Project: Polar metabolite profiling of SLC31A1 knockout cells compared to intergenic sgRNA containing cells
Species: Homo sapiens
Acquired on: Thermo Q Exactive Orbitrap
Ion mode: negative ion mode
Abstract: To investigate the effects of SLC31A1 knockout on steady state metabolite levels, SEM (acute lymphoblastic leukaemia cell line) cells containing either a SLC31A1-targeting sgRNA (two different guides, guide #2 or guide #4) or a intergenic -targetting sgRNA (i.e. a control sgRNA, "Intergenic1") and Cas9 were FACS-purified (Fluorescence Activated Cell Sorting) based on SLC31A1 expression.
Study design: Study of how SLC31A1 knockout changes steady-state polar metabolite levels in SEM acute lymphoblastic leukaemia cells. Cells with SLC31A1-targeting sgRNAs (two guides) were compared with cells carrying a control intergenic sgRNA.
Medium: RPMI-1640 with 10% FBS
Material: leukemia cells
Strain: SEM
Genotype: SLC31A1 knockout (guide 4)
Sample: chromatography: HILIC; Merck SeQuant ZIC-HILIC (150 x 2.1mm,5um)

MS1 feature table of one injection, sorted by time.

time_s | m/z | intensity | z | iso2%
25 | 166.054 | 1.4e6 | - | -
35 | 166.054 | 1.5e6 | - | -
48 | 166.054 | 1.5e6 | - | -
49 | 195.906 | 4.8e5 | - | -
55 | 350.861 | 2.3e5 | - | -
65 | 166.054 | 1.5e6 | - | -
79 | 106.041 | 5.8e5 | - | -
79 | 107.036 | 4.9e5 | - | -
79 | 109.041 | 4.3e5 | - | -
79 | 121.052 | 3.1e5 | - | -
79 | 148.052 | 2.1e5 | - | -
79 | 136.052 | 1.8e5 | - | -
79 | 145.052 | 1.8e5 | - | -
79 | 122.036 | 1.7e5 | - | -
86 | 166.054 | 1.5e6 | - | -
91 | 836.551 | 9.1e5 | 1 | -
91 | 747.521 | 7.2e5 | - | -
91 | 909.555 | 3.0e5 | 1 | -
92 | 834.533 | 9.8e5 | 1 | -
92 | 883.540 | 9.8e5 | 1 | -
92 | 863.572 | 7.0e5 | 1 | 13
92 | 861.557 | 6.1e5 | 1 | -
92 | 786.535 | 5.6e5 | 1 | -
92 | 775.555 | 5.1e5 | - | -
92 | 865.509 | 4.9e5 | 1 | -
92 | 911.570 | 3.9e5 | 1 | -
92 | 812.549 | 3.2e5 | 1 | -
92 | 810.534 | 3.1e5 | 1 | -
92 | 819.523 | 2.5e5 | 1 | -
92 | 98.398 | 2.3e5 | - | -
92 | 913.585 | 2.2e5 | - | -
92 | 933.540 | 1.9e5 | - | -
92 | 773.539 | 1.8e5 | - | -
92 | 668.284 | 1.8e5 | - | -
92 | 857.525 | 1.8e5 | 1 | -
92 | 87.619 | 1.7e5 | - | -
93 | 484.305 | 2.3e6 | 1 | 4
93 | 284.260 | 1.9e6 | 1 | -
93 | 626.274 | 1.2e6 | 1 | -
93 | 534.302 | 8.1e5 | 1 | -
93 | 748.533 | 6.8e5 | 1 | -
93 | 760.519 | 5.0e5 | 1 | -
93 | 72.703 | 2.7e5 | - | -
93 | 516.288 | 2.1e5 | - | -
93 | 162.982 | 1.7e5 | - | -
94 | 312.291 | 2.1e6 | 1 | -
94 | 328.286 | 9.8e5 | 1 | -
94 | 282.280 | 9.7e5 | 1 | -
94 | 434.309 | 8.1e5 | 1 | -
94 | 473.282 | 4.7e5 | 1 | -
94 | 165.041 | 3.9e5 | - | -
94 | 456.274 | 3.8e5 | 1 | -
94 | 284.296 | 2.6e5 | - | -
94 | 326.270 | 2.6e5 | - | -
94 | 300.291 | 2.4e5 | - | -
94 | 107.036 | 2.2e5 | - | -
94 | 296.260 | 2.1e5 | - | -
94 | 945.362 | 2.0e5 | 1 | -
94 | 254.249 | 1.9e5 | - | -
94 | 163.062 | 1.8e5 | - | -
94 | 300.255 | 1.8e5 | - | -
95 | 764.529 | 7.6e5 | 1 | -
95 | 697.295 | 5.7e5 | 1 | -
95 | 722.517 | 5.7e5 | - | -
95 | 536.504 | 4.3e5 | 1 | -
95 | 774.549 | 4.2e5 | - | -
95 | 776.563 | 4.1e5 | 1 | 52
95 | 381.247 | 3.2e5 | 1 | -
95 | 239.060 | 2.7e5 | - | -
95 | 353.216 | 2.5e5 | - | -
95 | 896.604 | 2.5e5 | 1 | -
95 | 298.275 | 2.3e5 | - | -
95 | 406.278 | 1.9e5 | - | -
95 | 310.275 | 1.7e5 | - | -
97 | 750.550 | 9.0e5 | - | -
97 | 868.576 | 8.1e5 | - | -
97 | 892.577 | 4.5e5 | 1 | -
97 | 393.769 | 3.7e5 | - | -
97 | 367.231 | 3.1e5 | - | -
97 | 716.527 | 3.0e5 | 1 | -
97 | 698.562 | 2.6e5 | 1 | -
97 | 646.616 | 2.1e5 | 1 | -
97 | 395.263 | 1.8e5 | - | -
98 | 818.560 | 1.4e6 | - | -
98 | 766.546 | 1.3e6 | 1 | -
98 | 844.577 | 6.1e5 | - | -
98 | 894.590 | 4.4e5 | - | -
98 | 866.561 | 4.3e5 | - | -
98 | 791.549 | 3.6e5 | - | -
98 | 223.028 | 2.6e5 | - | -
98 | 762.514 | 1.8e5 | - | -
99 | 686.425 | 4.2e5 | - | -
99 | 700.441 | 3.7e5 | - | -
100 | 792.544 | 1.5e6 | 1 | -
100 | 742.542 | 8.5e5 | 1 | -
100 | 870.592 | 7.6e5 | 1 | -
100 | 842.562 | 6.5e5 | 1 | -
100 | 869.581 | 4.5e5 | - | -
100 | 672.407 | 3.5e5 | - | -
100 | 279.233 | 3.3e5 | - | -
100 | 300.152 | 2.1e5 | - | -
100 | 854.598 | 2.0e5 | - | -
101 | 323.169 | 9.1e5 | 1 | 31
101 | 819.563 | 6.2e5 | - | -
101 | 764.569 | 6.1e5 | - | -
101 | 298.943 | 5.7e5 | - | -
101 | 327.164 | 3.1e5 | - | -
101 | 341.206 | 2.5e5 | - | -
102 | 848.608 | 2.0e6 | 1 | 19
102 | 281.249 | 1.4e6 | 1 | -
102 | 798.253 | 1.3e6 | 1 | -
102 | 365.989 | 1.3e6 | - | -
102 | 268.983 | 1.1e6 | - | -
102 | 183.012 | 9.2e5 | - | -
102 | 179.017 | 8.5e5 | - | -
102 | 265.148 | 8.1e5 | - | -
102 | 226.006 | 8.1e5 | - | -
102 | 794.558 | 6.9e5 | - | -
102 | 351.005 | 6.2e5 | - | -
102 | 872.606 | 5.3e5 | - | -
102 | 325.148 | 4.7e5 | - | -
102 | 349.030 | 4.1e5 | - | -
102 | 154.994 | 4.0e5 | - | -
102 | 205.160 | 3.3e5 | - | -
102 | 138.002 | 2.7e5 | - | -
102 | 79.957 | 2.0e5 | - | -
103 | 379.027 | 2.3e6 | - | -
103 | 423.020 | 2.0e6 | - | -
103 | 420.033 | 1.6e6 | 1 | -
103 | 309.153 | 1.4e6 | 1 | 30
103 | 528.272 | 1.3e6 | 1 | -
103 | 447.135 | 1.1e6 | - | -
103 | 379.039 | 1.0e6 | - | -
103 | 269.248 | 9.1e5 | - | -
103 | 366.981 | 8.9e5 | - | -
103 | 423.035 | 8.5e5 | - | -
103 | 763.209 | 8.0e5 | 1 | -
103 | 226.027 | 7.4e5 | - | -
103 | 552.272 | 5.4e5 | - | -
103 | 860.616 | 4.5e5 | - | -
103 | 506.288 | 4.4e5 | - | -
103 | 506.977 | 3.5e5 | - | -
103 | 80.131 | 3.1e5 | - | -
103 | 852.006 | 3.0e5 | - | -
103 | 154.981 | 2.9e5 | - | -
103 | 723.521 | 2.8e5 | - | -
103 | 154.962 | 2.8e5 | - | -
103 | 124.994 | 2.4e5 | - | -
103 | 81.688 | 2.2e5 | - | -
105 | 123.999 | 1.5e6 | - | -
105 | 763.566 | 1.4e6 | - | -
105 | 744.558 | 1.1e6 | 1 | -
105 | 295.137 | 1.1e6 | - | -
105 | 391.024 | 1.0e6 | - | -
105 | 878.978 | 9.7e5 | 1 | 33
105 | 350.012 | 7.7e5 | - | -
105 | 334.001 | 7.2e5 | - | -
105 | 94.226 | 7.0e5 | - | -
105 | 150.014 | 5.4e5 | - | -
105 | 289.024 | 5.3e5 | - | -
105 | 182.028 | 4.9e5 | - | -
105 | 341.061 | 4.4e5 | - | -
105 | 554.291 | 4.0e5 | - | -
105 | 845.581 | 3.5e5 | - | -
105 | 305.975 | 3.4e5 | - | -
105 | 225.010 | 3.1e5 | - | -
105 | 233.155 | 3.1e5 | - | -
105 | 229.986 | 3.0e5 | - | -
105 | 526.258 | 3.0e5 | - | -
105 | 94.335 | 2.5e5 | - | -
105 | 733.160 | 2.4e5 | - | -
105 | 151.978 | 2.2e5 | - | -
106 | 94.114 | 2.1e6 | - | -
106 | 224.002 | 2.0e6 | - | -
106 | 382.998 | 9.8e5 | - | -
106 | 815.032 | 9.7e5 | 1 | -
106 | 185.969 | 9.5e5 | - | -
106 | 290.990 | 9.0e5 | - | -
106 | 227.202 | 8.2e5 | - | -
106 | 122.991 | 7.6e5 | - | -
106 | 363.978 | 7.6e5 | - | -
106 | 94.753 | 7.5e5 | - | -
106 | 94.113 | 7.0e5 | - | -
106 | 105.751 | 5.9e5 | - | -
106 | 257.989 | 5.8e5 | - | -
106 | 751.554 | 5.6e5 | - | -
106 | 135.986 | 5.3e5 | - | -
106 | 108.003 | 4.7e5 | - | -
106 | 248.582 | 3.8e5 | - | -
106 | 94.995 | 3.5e5 | - | -
106 | 83.246 | 1.9e5 | - | -
107 | 293.176 | 2.4e6 | 1 | -
107 | 168.966 | 1.8e6 | - | -
107 | 259.984 | 1.7e6 | - | -
107 | 212.002 | 1.4e6 | - | -
107 | 305.019 | 9.4e5 | - | -
107 | 241.217 | 8.6e5 | - | -
107 | 337.012 | 7.7e5 | - | -
107 | 229.017 | 7.7e5 | - | -
107 | 422.764 | 6.9e5 | - | -
